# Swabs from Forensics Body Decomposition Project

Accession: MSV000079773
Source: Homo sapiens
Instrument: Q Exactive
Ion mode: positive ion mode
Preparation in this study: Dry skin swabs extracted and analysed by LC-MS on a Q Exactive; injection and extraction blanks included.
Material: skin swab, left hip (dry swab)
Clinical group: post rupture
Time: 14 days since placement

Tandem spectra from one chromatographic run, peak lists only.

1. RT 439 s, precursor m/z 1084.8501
81.0705 ... 2, 83.0855 ... 1, 85.1011 ... 1, 89.0601 ... 3, 95.0860 ... 3,
97.1009 ... 1, 98.9846 ... 1, 109.1013 ... 1, 117.0906 ... 1, 133.0858 ... 2,
255.2315 ... 33, 256.2348 ... 4, 283.2628 ... 100, 284.2661 ... 19, 311.2940 ... 30,
312.2970 ... 9, 479.3228 ... 7, 1084.8451 ... 3

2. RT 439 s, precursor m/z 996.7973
81.0707 ... 1, 83.0862 ... 1, 85.1019 ... 1, 89.0602 ... 2, 95.0860 ... 2,
133.0861 ... 1, 255.2315 ... 8, 256.2346 ... 1, 281.2478 ... 1, 283.2332 ... 5,
283.2628 ... 100, 284.2662 ... 19, 311.2940 ... 14, 312.2973 ... 3, 327.2885 ... 1,
996.7938 ... 3

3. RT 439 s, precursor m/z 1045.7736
283.2628 ... 1, 284.2654 ... 1, 285.2684 ... 1, 789.5331 ... 3, 790.5361 ... 1,
1045.7734 ... 100

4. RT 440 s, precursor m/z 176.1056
82.0532 ... 31, 84.0899 ... 4, 93.0457 ... 6, 94.0539 ... 14, 95.0619 ... 18,
108.0692 ... 6, 119.0502 ... 6, 120.0570 ... 6, 122.0729 ... 5, 129.1483 ... 14,
134.0713 ... 59, 135.0338 ... 13, 135.0689 ... 13, 135.0790 ... 100, 136.0752 ... 4,
136.0878 ... 7, 161.0835 ... 5, 176.1054 ... 62

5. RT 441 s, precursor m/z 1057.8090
311.2934 ... 1, 312.2971 ... 1, 313.2998 ... 1, 773.5374 ... 4, 774.5392 ... 2,
1057.8091 ... 100

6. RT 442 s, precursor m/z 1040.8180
81.0704 ... 1, 85.1016 ... 1, 89.0601 ... 2, 95.0859 ... 2, 133.0858 ... 1,
255.2314 ... 25, 256.2349 ... 4, 283.2627 ... 100, 284.2660 ... 19, 297.2781 ... 2,
298.2817 ... 1, 311.2938 ... 25, 312.2971 ... 6, 327.2885 ... 1, 1040.8181 ... 3

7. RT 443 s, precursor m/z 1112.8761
81.0705 ... 3, 83.0860 ... 2, 85.1016 ... 2, 89.0601 ... 4, 95.0859 ... 4,
97.1016 ... 2, 109.1013 ... 1, 117.0911 ... 1, 133.0858 ... 2, 281.2471 ... 1,
283.2628 ... 100, 284.2662 ... 19, 309.2790 ... 2, 311.2940 ... 99, 312.2973 ... 22,
313.3007 ... 2, 327.2878 ... 1, 1112.8798 ... 4

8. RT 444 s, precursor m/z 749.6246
87.0454 ... 2, 89.0609 ... 1, 117.0927 ... 1, 200.2405 ... 2, 283.2670 ... 2,
311.2971 ... 1, 312.3018 ... 1, 613.4917 ... 1, 749.6255 ... 100

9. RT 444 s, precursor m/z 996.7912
81.0704 ... 1, 83.0860 ... 1, 85.1016 ... 1, 89.0601 ... 2, 95.0858 ... 2,
255.2313 ... 12, 256.2348 ... 2, 283.2626 ... 100, 284.2658 ... 19, 311.2936 ... 12,
312.2969 ... 3, 996.7907 ... 2

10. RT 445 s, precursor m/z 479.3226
98.9846 ... 100, 100.9899 ... 4, 116.9962 ... 1, 124.9375 ... 23, 142.9498 ... 1,
200.2392 ... 1, 242.2875 ... 1, 311.1357 ... 9, 479.3231 ... 91

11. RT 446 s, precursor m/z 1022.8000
81.0704 ... 5, 83.0861 ... 3, 85.1025 ... 2, 89.0602 ... 5, 95.0859 ... 5,
97.1026 ... 3, 121.1027 ... 2, 133.0862 ... 2, 255.2315 ... 7, 281.2473 ... 7,
283.2628 ... 100, 284.2661 ... 17, 309.2784 ... 47, 310.2823 ... 8, 311.2429 ... 2,
311.2939 ... 52, 312.2976 ... 10, 325.3154 ... 2

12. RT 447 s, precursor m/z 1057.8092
311.2939 ... 1, 312.2972 ... 1, 313.3001 ... 1, 773.5379 ... 4, 774.5400 ... 2,
1057.8093 ... 100

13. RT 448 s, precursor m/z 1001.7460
98.9846 ... 1, 283.2624 ... 1, 284.2660 ... 1, 745.5068 ... 2, 746.5090 ... 1,
1001.7465 ... 100

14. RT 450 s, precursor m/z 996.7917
81.0704 ... 1, 89.0601 ... 2, 95.0859 ... 2, 255.2314 ... 25, 256.2347 ... 4,
283.2627 ... 100, 284.2660 ... 19, 297.2784 ... 1, 311.2939 ... 25, 312.2971 ... 6,
327.2883 ... 1, 996.7918 ... 4

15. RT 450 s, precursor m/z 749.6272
87.0454 ... 2, 89.0612 ... 1, 117.0925 ... 1, 133.0870 ... 1, 281.2520 ... 2,
283.2646 ... 1, 309.2776 ... 2, 310.2857 ... 1, 311.2982 ... 1, 749.6259 ... 100

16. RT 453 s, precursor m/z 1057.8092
95.0868 ... 1, 98.9846 ... 2, 311.2945 ... 1, 312.2972 ... 1, 313.3061 ... 1,
773.5399 ... 3, 774.5411 ... 1, 1057.8090 ... 100

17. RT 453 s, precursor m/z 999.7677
81.0712 ... 2, 89.0611 ... 1, 95.0870 ... 2, 98.9845 ... 6, 255.2359 ... 3,
256.2350 ... 2, 283.2627 ... 10, 284.2665 ... 8, 285.2697 ... 3, 311.2940 ... 5,
312.2975 ... 4, 313.3052 ... 1, 715.5046 ... 1, 729.5224 ... 1, 730.5225 ... 1,
745.5216 ... 1, 999.7668 ... 100

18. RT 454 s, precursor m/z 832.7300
81.0704 ... 1, 95.0860 ... 1, 101.0599 ... 1, 200.2371 ... 46, 201.2406 ... 3,
270.3154 ... 1, 311.2941 ... 100, 312.2973 ... 23, 313.3000 ... 2, 832.7261 ... 2

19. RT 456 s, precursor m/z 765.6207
765.6207 ... 100

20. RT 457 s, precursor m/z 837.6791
115.0754 ... 1, 117.0912 ... 1, 175.1328 ... 1, 553.4074 ... 2, 554.4100 ... 1,
837.6780 ... 100

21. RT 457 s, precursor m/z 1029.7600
98.9845 ... 100, 116.9949 ... 2, 267.1714 ... 2, 577.5184 ... 1, 745.5042 ... 2,
773.5402 ... 2

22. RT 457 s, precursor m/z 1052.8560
81.0704 ... 1, 83.0860 ... 1, 89.0602 ... 1, 95.0860 ... 2, 98.9846 ... 3,
283.2632 ... 3, 311.2941 ... 100, 312.2973 ... 22, 313.3007 ... 1, 339.3251 ... 2,
355.3210 ... 1, 457.3410 ... 5, 458.3436 ... 2, 537.3954 ... 1, 617.5112 ... 11,
618.5148 ... 8, 619.5171 ... 2, 1052.8547 ... 2

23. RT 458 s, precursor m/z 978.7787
81.0705 ... 4, 83.0860 ... 3, 89.0602 ... 3, 95.0860 ... 4, 97.1016 ... 3,
109.1013 ... 2, 121.1011 ... 2, 255.2316 ... 4, 281.2472 ... 22, 282.2507 ... 4,
283.2628 ... 100, 284.2662 ... 18, 309.2783 ... 69, 310.2817 ... 13, 311.2939 ... 39,
312.2972 ... 8, 353.3045 ... 2, 978.7800 ... 5

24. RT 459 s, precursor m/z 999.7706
98.9853 ... 1, 283.2673 ... 1, 284.2720 ... 1, 311.2983 ... 1, 715.5025 ... 2,
729.5312 ... 1, 999.7672 ... 100

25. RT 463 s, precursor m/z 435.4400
98.9845 ... 38, 116.1435 ... 2, 200.2370 ... 100, 201.2403 ... 14, 270.3150 ... 13,
271.3183 ... 3

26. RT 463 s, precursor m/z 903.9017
79.0547 ... 1, 81.0341 ... 1, 186.2215 ... 1, 200.2370 ... 23, 201.2405 ... 3,
270.3151 ... 100, 271.3184 ... 20, 311.1351 ... 1

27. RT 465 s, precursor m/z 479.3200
80.9490 ... 1, 86.0978 ... 3, 89.0607 ... 1, 90.9777 ... 2, 98.9846 ... 11,
100.9898 ... 2, 124.9377 ... 25, 142.9495 ... 3, 200.2226 ... 1, 200.2399 ... 4,
242.2839 ... 13, 243.2917 ... 5, 308.2982 ... 1, 311.1353 ... 12, 312.1445 ... 1,
333.1237 ... 4, 339.2953 ... 1, 479.3229 ... 100

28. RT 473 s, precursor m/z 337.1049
81.0712 ... 4, 84.9611 ... 5, 149.0710 ... 12, 164.9483 ... 9, 213.1164 ... 4,
232.9317 ... 5, 246.8878 ... 10, 248.8887 ... 6, 272.8727 ... 15, 274.8643 ... 16,
290.8769 ... 24, 292.8748 ... 19, 296.1502 ... 23, 313.2045 ... 6, 314.8618 ... 6,
315.8913 ... 7, 331.2149 ... 6, 337.1043 ... 100

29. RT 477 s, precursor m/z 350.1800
84.9610 ... 15, 90.9780 ... 5, 95.0867 ... 4, 149.0614 ... 13, 189.0076 ... 4,
232.9312 ... 4, 248.9044 ... 4, 281.9038 ... 4, 305.1229 ... 5, 307.1346 ... 35,
308.1429 ... 10, 309.1505 ... 61, 310.1583 ... 12, 325.1512 ... 13, 327.1676 ... 100,
327.8640 ... 4, 328.1703 ... 25, 334.1613 ... 4

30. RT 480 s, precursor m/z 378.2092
84.9610 ... 9, 192.9131 ... 7, 203.0231 ... 3, 210.9238 ... 7, 232.9316 ... 18,
250.9385 ... 12, 255.0712 ... 3, 266.9154 ... 4, 333.1578 ... 11, 335.1660 ... 46,
336.1763 ... 14, 337.1810 ... 76, 338.1841 ... 21, 339.1852 ... 5, 353.1834 ... 12,
355.1924 ... 100, 356.1956 ... 28, 357.2048 ... 4

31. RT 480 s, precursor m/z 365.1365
84.9609 ... 7, 90.9771 ... 33, 220.9365 ... 4, 248.9027 ... 4, 257.0866 ... 4,
283.1406 ... 5, 292.7883 ... 4, 301.1510 ... 20, 302.1561 ... 4, 307.1378 ... 5,
308.8153 ... 5, 319.1572 ... 33, 337.2081 ... 7, 338.8081 ... 11, 339.2257 ... 13,
343.1573 ... 7, 343.8870 ... 4, 365.1351 ... 100

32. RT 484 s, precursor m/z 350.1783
84.9607 ... 3, 90.9489 ... 4, 90.9781 ... 3, 101.0608 ... 4, 110.9368 ... 3,
136.0774 ... 4, 231.1766 ... 3, 305.1246 ... 5, 306.1318 ... 4, 307.1353 ... 45,
308.1420 ... 13, 309.1508 ... 60, 310.1579 ... 7, 325.1508 ... 6, 327.1609 ... 100,
328.1647 ... 27, 329.1833 ... 15, 347.1923 ... 5

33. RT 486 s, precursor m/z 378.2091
84.9609 ... 4, 232.9314 ... 12, 244.0976 ... 3, 250.9424 ... 10, 255.0714 ... 4,
319.1564 ... 3, 333.1583 ... 10, 334.1595 ... 4, 335.1660 ... 50, 336.1763 ... 14,
337.1210 ... 3, 337.1817 ... 82, 338.1845 ... 20, 339.1868 ... 5, 353.1837 ... 11,
355.1925 ... 100, 356.1958 ... 28, 357.2036 ... 3

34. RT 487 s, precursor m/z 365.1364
90.9772 ... 31, 299.1334 ... 7, 301.1510 ... 22, 319.1620 ... 38, 319.1926 ... 8,
320.8347 ... 5, 325.1500 ... 5, 338.8079 ... 8, 338.8461 ... 5, 339.2260 ... 15,
343.1589 ... 6, 343.8853 ... 8, 365.1359 ... 100

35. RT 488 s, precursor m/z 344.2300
87.9202 ... 5, 89.0602 ... 100, 105.0345 ... 6, 133.0859 ... 70, 177.1134 ... 16,
215.1962 ... 5, 283.2689 ... 7, 322.8694 ... 40, 327.1701 ... 7, 327.2066 ... 32,
328.2113 ... 8

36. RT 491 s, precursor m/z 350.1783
84.9610 ... 6, 90.9779 ... 5, 149.0606 ... 9, 165.0381 ... 5, 166.0818 ... 3,
305.1253 ... 4, 307.1363 ... 32, 308.1430 ... 7, 309.1514 ... 51, 310.1589 ... 17,
325.1505 ... 14, 327.1613 ... 100, 328.1655 ... 29, 329.1807 ... 7, 347.1945 ... 5

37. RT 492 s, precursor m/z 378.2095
84.9609 ... 3, 165.0377 ... 2, 179.0537 ... 2, 184.9940 ... 2, 185.0129 ... 2,
232.9320 ... 8, 244.0962 ... 2, 250.9407 ... 6, 331.1389 ... 2, 333.1563 ... 9,
335.1668 ... 44, 336.1713 ... 12, 337.1815 ... 62, 338.1907 ... 15, 353.1843 ... 3,
354.1862 ... 2, 355.1926 ... 100, 356.1962 ... 22

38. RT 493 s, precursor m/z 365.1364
84.9609 ... 26, 90.9486 ... 15, 90.9780 ... 73, 220.9371 ... 23, 299.1330 ... 31,
301.1509 ... 98, 319.1625 ... 100, 321.2153 ... 26, 337.2094 ... 34, 338.8437 ... 27,
339.2270 ... 79, 343.1593 ... 45

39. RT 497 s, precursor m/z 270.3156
81.0712 ... 3, 83.0869 ... 3, 84.9602 ... 18, 95.0870 ... 3, 97.1027 ... 2,
102.9717 ... 3, 109.1026 ... 3, 120.9819 ... 2, 174.9000 ... 8, 186.2217 ... 7,
192.9106 ... 27, 210.9211 ... 16, 220.9090 ... 10, 238.9160 ... 11, 246.8819 ... 4,
248.9004 ... 24, 266.9111 ... 18, 270.3152 ... 100

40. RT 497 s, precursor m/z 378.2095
78.9214 ... 2, 232.9303 ... 5, 243.0706 ... 3, 244.0975 ... 3, 250.9405 ... 5,
255.0680 ... 3, 319.1558 ... 3, 333.1531 ... 3, 334.1608 ... 3, 335.1664 ... 47,
336.1762 ... 12, 337.1817 ... 68, 338.1914 ... 19, 348.9578 ... 2, 353.1825 ... 5,
355.1924 ... 100, 356.1967 ... 35, 365.7936 ... 2

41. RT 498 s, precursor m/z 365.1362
90.9782 ... 22, 91.9284 ... 4, 299.1342 ... 6, 301.1515 ... 15, 319.1587 ... 24,
321.2154 ... 15, 337.2088 ... 5, 339.2265 ... 23, 341.1472 ... 4, 343.1593 ... 5,
365.1360 ... 100

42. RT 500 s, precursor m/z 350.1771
81.0709 ... 4, 86.1230 ... 3, 89.0611 ... 4, 105.0714 ... 3, 128.9641 ... 3,
149.0611 ... 5, 151.0869 ... 3, 179.9681 ... 3, 307.1409 ... 26, 308.1435 ... 15,
309.1502 ... 44, 310.1576 ... 12, 325.1497 ... 5, 327.1614 ... 100, 328.1343 ... 5,
328.1711 ... 21, 329.1823 ... 5, 347.1924 ... 4

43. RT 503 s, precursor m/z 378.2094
90.9486 ... 4, 211.0455 ... 3, 232.9295 ... 3, 237.0606 ... 4, 244.0974 ... 5,
255.0721 ... 3, 257.0864 ... 2, 333.1544 ... 4, 334.1615 ... 2, 335.1665 ... 42,
336.1697 ... 14, 337.1816 ... 68, 338.1842 ... 16, 353.1834 ... 10, 355.1493 ... 5,
355.1929 ... 100, 356.1957 ... 27, 357.2075 ... 2

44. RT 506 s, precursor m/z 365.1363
90.9779 ... 83, 299.1345 ... 13, 301.1515 ... 61, 302.1557 ... 14, 317.0479 ... 14,
319.1614 ... 67, 319.1958 ... 22, 321.2140 ... 24, 337.2095 ... 27, 339.2264 ... 100

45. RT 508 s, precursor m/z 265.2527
81.0704 ... 43, 83.0861 ... 32, 93.0704 ... 20, 95.0859 ... 58, 97.1016 ... 41,
107.0860 ... 16, 109.1015 ... 32, 121.1014 ... 32, 135.1185 ... 31, 136.0757 ... 27,
149.1346 ... 18, 206.1205 ... 16, 226.8970 ... 21, 237.9084 ... 17, 242.8934 ... 18,
247.2420 ... 51, 248.9044 ... 16, 265.2523 ... 100

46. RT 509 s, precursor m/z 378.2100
180.1431 ... 3, 232.9312 ... 4, 237.8830 ... 2, 244.0969 ... 5, 250.9427 ... 3,
255.0714 ... 3, 320.8885 ... 3, 333.1529 ... 5, 334.1615 ... 2, 335.1671 ... 35,
336.1737 ... 5, 337.1814 ... 68, 338.1852 ... 17, 353.1814 ... 6, 355.1925 ... 100,
356.1959 ... 26, 357.2072 ... 4, 370.6673 ... 3

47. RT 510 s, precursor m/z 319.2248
118.9086 ... 24, 123.1182 ... 29, 141.8207 ... 21, 254.8469 ... 23, 267.8861 ... 55,
272.8583 ... 90, 274.8560 ... 35, 285.8979 ... 27, 296.8695 ... 100

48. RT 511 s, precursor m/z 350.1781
119.1019 ... 4, 273.0788 ... 6, 307.1355 ... 49, 309.1505 ... 53, 310.1566 ... 10,
327.1611 ... 100, 328.1693 ... 21, 329.1823 ... 9, 347.1942 ... 9

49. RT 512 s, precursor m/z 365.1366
90.9781 ... 15, 104.0133 ... 3, 140.0695 ... 6, 301.1486 ... 12, 319.1617 ... 19,
319.1978 ... 7, 321.2143 ... 5, 337.2091 ... 5, 339.2264 ... 21, 365.1357 ... 100

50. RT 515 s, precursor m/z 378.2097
94.0587 ... 3, 175.8247 ... 3, 181.9334 ... 2, 183.0523 ... 3, 192.2472 ... 3,
197.0315 ... 3, 232.9312 ... 4, 244.0981 ... 5, 250.9401 ... 4, 319.1593 ... 4,
333.1558 ... 6, 335.1664 ... 39, 336.1731 ... 5, 337.1806 ... 54, 338.1919 ... 17,
353.1790 ... 7, 355.1927 ... 100, 356.1959 ... 26

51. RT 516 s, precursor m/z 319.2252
84.9610 ... 9, 89.0608 ... 6, 183.8881 ... 5, 244.8616 ... 6, 267.8870 ... 25,
272.8562 ... 9, 296.8673 ... 11, 314.2979 ... 6, 319.2298 ... 100

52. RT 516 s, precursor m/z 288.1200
84.9611 ... 23, 90.9772 ... 42, 124.0886 ... 21, 166.0994 ... 22, 192.9131 ... 19,
208.8860 ... 74, 220.9088 ... 19, 226.8934 ... 100, 236.8783 ... 33, 237.9114 ... 18,
248.9004 ... 36, 254.8921 ... 30, 256.9432 ... 9, 264.8724 ... 73, 266.9151 ... 25,
267.0625 ... 19, 282.8829 ... 50, 288.1201 ... 73

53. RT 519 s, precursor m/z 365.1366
84.9610 ... 4, 90.9781 ... 24, 111.1295 ... 4, 140.0693 ... 8, 215.1628 ... 4,
301.1498 ... 6, 319.1605 ... 9, 321.2137 ... 6, 337.2110 ... 16, 339.2215 ... 29,
365.1358 ... 100

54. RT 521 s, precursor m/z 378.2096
81.0709 ... 5, 186.9239 ... 3, 187.1004 ... 4, 221.0809 ... 4, 229.0567 ... 3,
232.9300 ... 4, 333.1561 ... 6, 334.1601 ... 5, 335.1665 ... 45, 336.1757 ... 7,
337.1884 ... 56, 338.1911 ... 16, 353.1823 ... 12, 355.1932 ... 100, 356.1952 ... 30

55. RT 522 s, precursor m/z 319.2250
84.9605 ... 71, 89.0611 ... 89, 96.0603 ... 41, 210.7539 ... 51, 267.8861 ... 100,
272.8605 ... 66, 274.8577 ... 52, 274.9252 ... 48, 285.8981 ... 76, 296.8650 ... 88,
314.8774 ... 96

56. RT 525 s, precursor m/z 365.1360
88.0188 ... 3, 90.9779 ... 21, 201.8297 ... 4, 214.0127 ... 4, 250.9409 ... 4,
319.1622 ... 14, 319.1964 ... 5, 337.2098 ... 17, 339.2265 ... 18, 343.8877 ... 4,
365.1351 ... 100

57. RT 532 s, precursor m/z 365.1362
79.8823 ... 3, 90.9779 ... 14, 102.0363 ... 4, 148.8855 ... 4, 211.8438 ... 4,
220.9377 ... 5, 241.2811 ... 4, 301.1491 ... 7, 319.1613 ... 7, 321.2122 ... 4,
337.2111 ... 8, 339.2253 ... 23, 365.1357 ... 100

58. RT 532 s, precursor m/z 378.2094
89.1139 ... 4, 97.9765 ... 4, 128.9666 ... 4, 232.9306 ... 6, 244.0996 ... 5,
247.9284 ... 4, 250.9395 ... 5, 268.0421 ... 4, 335.1726 ... 38, 336.1750 ... 8,
337.1881 ... 53, 338.1905 ... 10, 353.1816 ... 5, 355.1927 ... 100, 356.1962 ... 29

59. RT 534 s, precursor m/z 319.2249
89.0612 ... 90, 134.1557 ... 64, 255.1331 ... 67, 256.9112 ... 77, 267.8865 ... 92,
272.8570 ... 84, 274.9232 ... 86, 295.8732 ... 61, 314.8791 ... 100

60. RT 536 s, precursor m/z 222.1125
91.0559 ... 15, 93.0714 ... 6, 113.9655 ... 9, 118.0431 ... 6, 119.0510 ... 38,
135.0442 ... 13, 141.9607 ... 11, 155.9770 ... 33, 156.9848 ... 9, 159.9716 ... 14,
163.0416 ... 16, 165.0571 ... 7, 176.9834 ... 13, 177.9592 ... 21, 178.1255 ... 45,
200.0000 ... 16, 200.9758 ... 28, 222.1162 ... 100

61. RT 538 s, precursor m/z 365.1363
90.9727 ... 3, 90.9779 ... 18, 253.8071 ... 4, 297.2413 ... 4, 301.1483 ... 6,
319.1625 ... 4, 321.2139 ... 7, 337.2106 ... 8, 339.2196 ... 26, 357.2346 ... 4,
365.1353 ... 100

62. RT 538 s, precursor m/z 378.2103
91.9264 ... 4, 121.1027 ... 5, 169.8140 ... 4, 211.0469 ... 4, 232.9314 ... 6,
257.0867 ... 5, 335.1661 ... 26, 336.1735 ... 7, 337.1806 ... 46, 338.1902 ... 8,
353.1865 ... 4, 355.1934 ... 100, 356.2028 ... 30
